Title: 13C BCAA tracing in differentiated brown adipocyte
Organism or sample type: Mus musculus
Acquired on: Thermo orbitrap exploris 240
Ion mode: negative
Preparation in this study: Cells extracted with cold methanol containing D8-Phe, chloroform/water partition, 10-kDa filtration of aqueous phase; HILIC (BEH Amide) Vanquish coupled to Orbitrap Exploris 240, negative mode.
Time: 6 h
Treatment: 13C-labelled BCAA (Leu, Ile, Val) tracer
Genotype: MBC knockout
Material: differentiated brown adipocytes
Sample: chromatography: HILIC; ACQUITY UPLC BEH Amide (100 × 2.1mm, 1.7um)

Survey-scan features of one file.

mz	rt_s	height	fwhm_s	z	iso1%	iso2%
353.9992	512	1.2e5	4	-	-	-
336.8775	512	1.1e5	3	-	-	-
336.8900	512	9.6e4	3	-	-	-
348.9115	512	9.0e4	11	1	18	-
360.9704	512	6.5e4	8	-	-	-
196.9028	513	1.4e5	18	-	-	-
270.8889	513	7.1e4	18	-	-	-
195.9058	514	8.8e5	16	-	-	-
192.9114	514	2.9e5	29	-	-	-
254.8821	514	1.8e5	16	-	-	-
274.8802	515	9.7e4	17	-	-	-
116.9286	516	5.7e5	23	-	-	-
173.9574	516	2.2e5	5	-	-	-
270.0032	520	8.2e4	34	-	-	-
201.0255	521	6.1e5	37	-	-	-
112.9856	521	7.2e5	35	-	-	-
154.9474	521	5.1e5	8	-	-	-
154.0622	522	2.7e5	18	-	-	-
271.0815	522	9.0e4	6	-	-	-
255.1076	523	7.1e5	6	1	7	-
337.1108	523	2.3e5	6	1	15	-
369.1976	523	1.4e5	3	-	-	-
131.0826	523	8.5e4	6	-	-	-
293.0634	523	8.5e4	6	-	-	-
347.2156	523	8.2e4	3	-	-	-
451.2011	523	6.5e4	3	-	-	-
419.1134	524	8.1e4	6	-	-	-
202.0730	524	6.3e4	27	-	-	-
179.0381	528	1.9e5	25	-	-	-
146.9660	528	8.9e4	16	-	-	-
319.0636	529	6.6e5	5	1	3	6
154.9474	529	6.0e5	3	-	-	-
278.0006	529	5.1e5	77	-	-	-
196.9943	529	4.2e5	15	1	4	-
227.1014	529	3.7e5	7	1	8	-
355.9774	529	1.2e5	76	-	-	-
309.1048	529	1.1e5	5	-	-	-
287.1100	529	1.0e5	5	-	-	-
369.1125	529	7.2e4	5	-	-	-
320.0477	530	6.3e4	31	-	-	-
112.9856	532	7.3e5	7	-	-	-
192.9114	532	1.9e5	8	-	-	-
179.0381	534	2.0e5	12	-	-	-
304.1879	535	6.8e4	3	-	-	-
201.0255	536	7.8e5	15	-	-	-
119.0350	536	3.9e5	11	-	-	-
166.9837	536	3.0e5	21	-	-	-
323.1462	536	8.7e4	4	-	-	-
116.9286	537	6.4e5	27	-	-	-
117.9287	537	8.1e4	87	-	-	-
112.9856	540	7.4e5	3	-	-	-
173.9575	540	5.4e5	26	-	-	-
201.0255	541	8.0e5	7	-	-	-
112.9856	542	7.0e5	3	-	-	-
192.9114	542	2.2e5	4	-	-	-
119.0350	543	4.1e5	3	-	-	-
154.9474	544	6.3e5	7	-	-	-
174.9550	545	3.6e5	3	-	-	-
166.9837	545	3.2e5	5	-	-	-
179.0381	545	2.1e5	10	-	-	-
247.9900	545	1.9e5	80	-	-	-
196.9943	545	4.1e5	12	-	-	-
305.0233	545	1.1e5	89	1	12	-
121.0885	547	1.8e5	10	-	-	-
447.0346	547	6.7e4	65	-	-	-
295.9205	548	9.4e4	79	-	-	-
263.0126	549	7.0e4	91	-	-	-
201.0255	552	7.8e5	9	-	-	-
119.0350	552	4.3e5	10	-	-	-
195.9058	553	6.1e5	10	-	-	-
161.0455	553	2.1e5	58	-	-	-
154.9474	555	7.3e5	10	-	-	-
94.9806	555	2.4e5	56	-	-	-
73.0295	557	2.4e5	5	-	-	-
201.0255	559	8.3e5	7	1	15	3
283.0287	563	3.0e5	73	-	-	-
203.0231	564	1.4e5	90	-	-	-
112.9856	565	7.6e5	27	-	-	-
179.0381	565	2.0e5	12	-	-	-
201.0255	566	8.4e5	9	-	-	-
202.0726	567	6.5e4	30	-	-	-
135.0759	567	6.5e4	163	-	-	-
133.0143	568	7.1e5	3	-	-	-
166.9837	569	3.8e5	25	-	-	-
350.8600	569	2.0e5	77	-	-	-
195.9058	570	6.4e5	48	-	-	-
174.9550	570	4.2e5	5	-	-	-
201.0255	571	8.4e5	3	-	-	-
154.9474	571	7.4e5	16	-	-	-
192.9114	571	2.1e5	30	-	-	-
94.9806	572	2.5e5	16	-	-	-
234.9215	572	1.2e5	68	-	-	-
365.0312	574	1.6e5	66	-	-	-
250.9816	576	1.1e5	76	-	-	-
311.9018	576	1.1e5	59	1	14	-
364.8888	576	9.3e4	55	-	-	-
236.9531	577	3.9e5	96	1	13	3
179.0381	577	2.1e5	6	-	-	-
304.9280	577	7.8e4	67	-	-	-
119.0350	577	4.6e5	29	-	-	-
75.0087	577	2.2e5	139	-	-	-
234.9759	577	1.0e5	82	-	-	-
227.0049	578	2.6e5	88	-	-	-
133.0143	579	6.6e5	7	-	-	-
287.9117	581	6.8e4	53	-	-	-
201.0255	582	8.6e5	13	-	-	-
154.9474	582	7.5e5	11	-	-	-
191.0197	582	2.1e5	7	-	-	-
116.9286	583	5.1e5	19	-	-	-
174.9621	585	1.0e5	83	-	-	-
325.9675	585	7.3e4	75	-	-	-
174.9547	586	4.3e5	18	-	-	-
314.9308	586	2.9e5	81	-	-	-
292.9460	586	1.9e5	79	-	-	-
73.0295	586	2.9e5	52	-	-	-
112.9856	587	7.7e5	19	-	-	-
381.0093	587	8.0e4	66	-	-	-
312.8991	587	6.9e4	67	1	21	-
683.2679	587	6.5e4	11	1	38	-
299.0064	588	1.7e5	86	-	-	-
233.9787	588	1.4e5	82	-	-	-
119.0350	589	4.5e5	31	-	-	-
123.9021	589	9.3e4	64	-	-	-
154.9474	590	7.8e5	21	-	-	-
174.9924	590	9.8e4	124	-	-	-
75.0088	591	2.3e5	17	-	-	-
233.9243	591	1.8e5	77	1	15	-
315.9280	591	1.8e5	76	-	-	-
173.9575	591	6.5e5	51	-	-	-
174.9547	591	4.3e5	18	-	-	-
166.9837	591	4.1e5	24	-	-	-
391.9079	591	2.7e5	67	1	26	-
223.0200	592	2.4e5	96	-	-	-
237.9503	592	1.5e5	85	-	-	-
114.9363	592	1.0e5	58	-	-	-
292.8916	593	2.1e5	70	-	-	-
126.9051	593	1.7e5	107	-	-	-
244.9611	593	8.3e4	72	-	-	-
281.1508	593	6.9e4	86	-	-	-
286.9121	594	4.2e5	64	-	-	-
179.0381	594	2.2e5	12	-	-	-
332.8596	594	9.5e4	39	1	18	-
155.9470	594	9.2e4	82	-	-	-
184.0285	594	8.6e4	88	-	-	-
171.1027	594	7.4e4	120	-	-	-
202.0727	594	6.6e4	17	-	-	-
310.9022	595	5.3e5	65	-	-	-
135.9451	595	2.4e5	42	-	-	-
254.8820	595	2.3e5	63	-	-	-
192.9114	595	1.6e5	14	-	-	-
152.0646	596	2.0e5	22	-	-	-
288.9091	596	1.9e5	65	-	-	-
80.9168	596	1.2e5	78	-	-	-
336.9644	596	9.4e4	69	-	-	-
330.8616	596	7.4e4	62	-	-	-
257.0155	596	6.9e4	83	-	-	-
235.1816	597	2.8e5	10	1	16	-
209.9342	597	1.5e5	57	1	16	40
370.8683	597	1.0e5	62	-	-	-
210.9316	598	6.0e5	62	-	-	-
191.0198	598	3.7e5	11	-	-	-
254.9611	598	2.5e5	66	-	-	-
252.8842	598	2.2e5	64	-	-	-
196.9943	599	5.1e5	20	-	-	-
394.9740	600	2.2e5	14	-	-	-
132.0303	600	6.7e4	17	-	-	-
472.9516	600	6.4e4	12	-	-	-
396.9697	600	8.0e4	17	-	-	-
162.9559	601	1.6e5	19	-	-	-
252.9243	601	1.4e5	15	-	-	-
414.8755	602	2.3e5	17	1	31	19
474.8425	602	2.1e5	15	1	37	27
396.8647	602	1.4e5	19	1	28	-
164.9513	602	7.4e4	16	-	-	-
500.9046	602	6.5e4	22	-	-	-
184.9379	603	1.2e5	119	-	-	-
179.0381	604	2.6e5	9	-	-	-
348.9342	604	1.1e5	17	-	-	-
96.9601	605	8.0e4	25	-	-	-
181.0094	605	1.1e5	20	-	-	-
340.9236	607	2.0e5	26	-	-	-
419.9008	607	6.4e4	28	-	-	-
179.0381	609	2.5e5	23	-	-	-
378.9449	609	8.4e4	17	-	-	-
335.9023	610	2.7e5	27	-	-	-
418.9012	610	2.4e5	25	-	-	-
360.9343	610	1.1e5	26	-	-	-
417.9047	610	7.5e4	34	-	-	-
94.9806	613	8.1e5	11	-	-	-
257.9248	615	8.5e4	41	-	-	-
277.9314	616	1.2e5	34	-	-	-
146.9660	617	3.4e5	7	-	-	-
440.8720	617	1.3e5	30	1	32	21
278.9285	619	7.7e4	32	-	-	-
381.9047	620	6.3e4	27	-	-	-
276.9317	621	6.8e5	36	-	-	-
275.9354	621	1.7e5	35	-	-	-
439.8756	621	6.6e4	28	-	-	-
404.9414	622	8.1e4	28	1	25	16
380.9049	623	2.3e5	28	-	-	-
